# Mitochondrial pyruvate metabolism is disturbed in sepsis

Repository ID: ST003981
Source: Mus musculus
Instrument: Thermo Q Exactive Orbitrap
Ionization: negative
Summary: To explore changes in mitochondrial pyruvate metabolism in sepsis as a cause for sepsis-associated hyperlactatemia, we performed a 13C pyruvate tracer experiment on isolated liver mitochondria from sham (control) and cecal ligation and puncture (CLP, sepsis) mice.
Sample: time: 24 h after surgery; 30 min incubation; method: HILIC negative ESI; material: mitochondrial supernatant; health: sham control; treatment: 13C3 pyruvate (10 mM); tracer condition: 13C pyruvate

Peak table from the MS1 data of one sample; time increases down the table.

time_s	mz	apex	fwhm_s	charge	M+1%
46	322.185	3.7e5	3	-	-
47	238.968	6.8e6	3	-	-
47	208.950	6.7e6	5	-	-
47	240.968	2.0e6	3	-	-
47	174.954	1.7e6	12	-	-
47	157.016	1.1e6	3	-	-
47	158.008	7.4e5	3	-	-
47	233.867	7.5e6	4	-	-
47	177.968	5.6e6	12	-	-
47	116.921	5.3e6	3	-	-
47	232.869	4.3e6	5	-	-
47	220.960	2.7e6	12	1	7
47	101.061	8.0e5	27	-	-
52	125.024	9.3e5	19	-	-
52	147.030	3.1e5	12	-	-
53	158.939	1.0e7	11	-	-
54	71.014	5.4e5	48	-	-
54	257.924	5.1e5	11	-	-
54	157.016	3.3e5	21	-	-
57	161.045	3.5e6	17	1	7
57	101.024	2.6e6	51	-	-
57	113.024	2.1e6	17	1	6
57	115.040	1.3e6	52	-	-
58	207.051	3.5e5	138	-	-
59	184.136	1.5e6	2	-	-
59	303.960	1.4e6	7	1	7
59	317.975	9.5e6	28	1	8
59	316.977	4.7e6	31	1	8
59	302.962	7.1e5	7	-	-
59	290.952	3.1e5	30	-	-
60	384.964	4.6e5	14	-	-
60	180.088	6.2e6	3	-	-
60	385.962	7.3e5	12	-	-
60	237.005	6.6e5	21	-	-
61	399.978	4.2e6	11	1	9
61	467.967	6.9e5	9	-	-
61	198.931	4.8e5	11	-	-
61	276.991	3.8e5	9	-	-
61	435.945	3.6e5	27	-	-
61	398.981	2.7e6	11	-	-
61	400.976	1.0e6	10	-	-
61	466.969	3.9e5	9	-	-
62	481.982	3.4e6	8	1	8
62	480.984	1.7e6	8	-	-
62	562.988	7.8e5	7	-	-
62	482.979	5.8e5	8	-	-
62	644.991	4.3e5	6	-	-
62	116.972	4.2e5	12	-	-
63	469.029	6.2e6	6	1	14
63	291.006	3.3e6	8	1	7
63	551.032	2.8e6	5	1	15
63	373.009	2.5e6	6	1	8
63	633.035	1.6e6	5	1	16
63	455.012	1.4e6	7	1	12
63	563.986	1.1e6	6	-	-
63	112.986	6.6e5	35	-	-
63	619.020	6.2e5	6	-	-
63	169.048	5.3e5	9	-	-
63	645.988	4.9e5	6	-	-
63	701.022	4.8e5	5	-	-
63	236.007	3.5e5	9	-	-
63	396.980	3.0e5	10	-	-
63	127.001	8.8e6	3	1	4
63	184.136	3.5e6	5	-	-
63	209.004	1.6e6	9	-	-
63	715.037	1.1e6	5	1	20
63	537.016	8.8e5	6	1	18
63	727.991	3.7e5	5	1	29
63	358.993	3.6e5	8	-	-
63	512.149	3.4e5	6	-	-
64	142.020	5.9e6	9	1	2
64	127.997	6.8e5	10	-	-
64	430.145	5.2e5	7	-	-
64	797.039	4.2e5	5	-	-
64	157.012	3.3e5	11	-	-
64	266.138	1.8e6	8	1	9
64	348.140	7.5e5	8	-	-
65	180.088	9.8e6	3	1	7
65	221.957	6.0e5	3	-	-
65	140.121	5.0e5	9	-	-
66	166.072	5.6e5	10	-	-
66	463.011	4.1e5	6	-	-
66	184.136	3.8e6	6	1	6
66	381.007	6.5e5	7	-	-
66	183.130	5.1e5	10	-	-
67	299.005	1.2e6	12	1	8
67	297.025	6.3e5	24	-	-
68	115.921	9.6e6	4	-	-
68	217.002	4.3e6	29	1	7
68	314.977	4.6e5	31	-	-
69	202.987	3.9e5	28	-	-
70	353.941	5.0e5	26	-	-
72	158.939	7.8e6	6	-	-
72	99.009	1.0e6	8	-	-
73	147.030	3.3e5	26	-	-
76	161.045	2.9e6	72	-	-
77	115.921	7.8e6	3	-	-
77	184.136	1.8e6	5	-	-
78	143.991	3.1e5	31	-	-
80	184.136	1.6e6	5	-	-
81	158.939	8.6e6	18	1	2
81	115.921	7.8e6	4	-	-
81	232.975	3.7e6	25	1	8
81	159.939	1.0e6	25	-	-
81	207.967	9.6e5	29	-	-
81	156.945	4.5e5	25	-	-
82	201.957	4.7e5	25	-	-
83	115.921	7.2e6	4	-	-
83	201.025	7.2e5	30	-	-
85	249.977	2.0e6	29	-	-
86	291.987	5.9e5	27	-	-
87	302.232	3.6e5	30	1	21
88	177.968	1.5e6	21	-	-
88	220.960	8.5e5	28	-	-
88	233.867	4.9e5	26	-	-
88	237.977	3.8e5	29	-	-
88	113.024	1.9e6	154	-	-
88	99.009	1.0e6	22	-	-
90	177.968	1.5e6	6	-	-
90	211.929	5.2e5	26	-	-
90	155.002	2.4e6	30	-	-
90	221.957	2.0e6	27	1	7
90	271.939	2.0e6	26	1	5
90	94.030	1.2e6	52	-	-
90	174.954	5.5e5	28	-	-
90	172.958	4.2e5	4	-	-
90	222.955	3.2e5	27	-	-
91	124.066	1.2e6	4	-	-
91	177.965	7.0e5	4	-	-
91	117.049	5.5e5	4	-	-
91	167.083	4.8e5	4	-	-
91	328.122	4.4e5	3	-	-
91	93.049	3.5e5	4	-	-
91	92.043	3.3e5	4	-	-
91	168.089	3.1e5	4	-	-
92	186.100	7.6e6	4	1	6
92	246.120	4.4e6	4	1	9
92	222.076	1.6e6	4	-	-
92	232.105	1.5e6	4	1	9
92	185.093	1.1e6	4	-	-
92	249.095	6.0e5	5	-	-
92	303.037	5.8e5	4	-	-
92	224.073	4.3e5	4	-	-
92	89.926	3.9e5	5	-	-
92	245.114	3.3e5	4	-	-
92	370.921	5.3e5	27	-	-
93	369.923	5.1e5	26	-	-
94	119.035	1.5e6	44	-	-
94	411.934	4.1e5	26	-	-
94	483.132	4.7e6	3	1	18
94	423.110	6.2e5	3	-	-
94	469.117	5.4e5	3	-	-
94	75.916	5.2e5	3	-	-
94	540.050	4.3e5	3	-	-
94	397.027	3.4e5	4	-	-
95	458.046	4.3e6	11	-	-
95	457.049	2.7e6	3	-	-
95	517.071	1.2e6	3	-	-
95	398.025	9.7e5	3	-	-
95	519.066	4.5e5	4	-	-
95	563.183	3.2e5	9	-	-
95	75.916	3.5e6	2	-	-
95	765.226	2.6e6	10	1	30
95	739.143	2.5e6	9	-	-
95	89.024	1.0e6	6	-	-
95	432.134	9.0e5	6	1	12
95	441.124	5.6e5	8	-	-
95	736.134	4.8e5	7	-	-
95	431.023	4.6e5	14	-	-
95	825.247	4.5e5	10	-	-
95	455.100	3.4e5	11	-	-
95	446.158	3.3e5	6	-	-
96	75.916	9.0e6	2	-	-
96	740.141	3.6e6	9	-	-
96	429.124	2.4e6	7	-	-
96	443.139	9.5e5	7	1	15
96	85.029	6.4e5	3	-	-
97	433.119	2.7e6	5	1	15
97	388.108	1.0e6	7	-	-
97	89.024	9.5e5	4	-	-
97	89.023	7.0e5	3	-	-
97	500.234	6.6e5	7	1	25
97	463.129	4.0e5	5	-	-
97	384.113	3.8e5	5	-	-
97	377.084	1.0e7	6	1	13
97	417.123	5.5e6	5	1	18
97	76.028	4.2e6	4	-	-
97	76.027	2.6e6	4	-	-
97	719.200	1.8e6	6	1	32
97	729.229	1.4e6	6	1	33
97	445.155	1.4e6	7	-	-
97	431.139	1.3e6	6	1	20
97	82.586	8.0e5	5	-	-
97	684.197	6.8e5	3	-	-
97	402.118	5.6e5	6	-	-
97	445.118	5.3e5	7	1	30
97	100.284	5.2e5	7	-	-
97	681.209	5.0e5	3	-	-
97	170.809	5.0e5	3	-	-
97	82.585	4.2e5	3	-	-
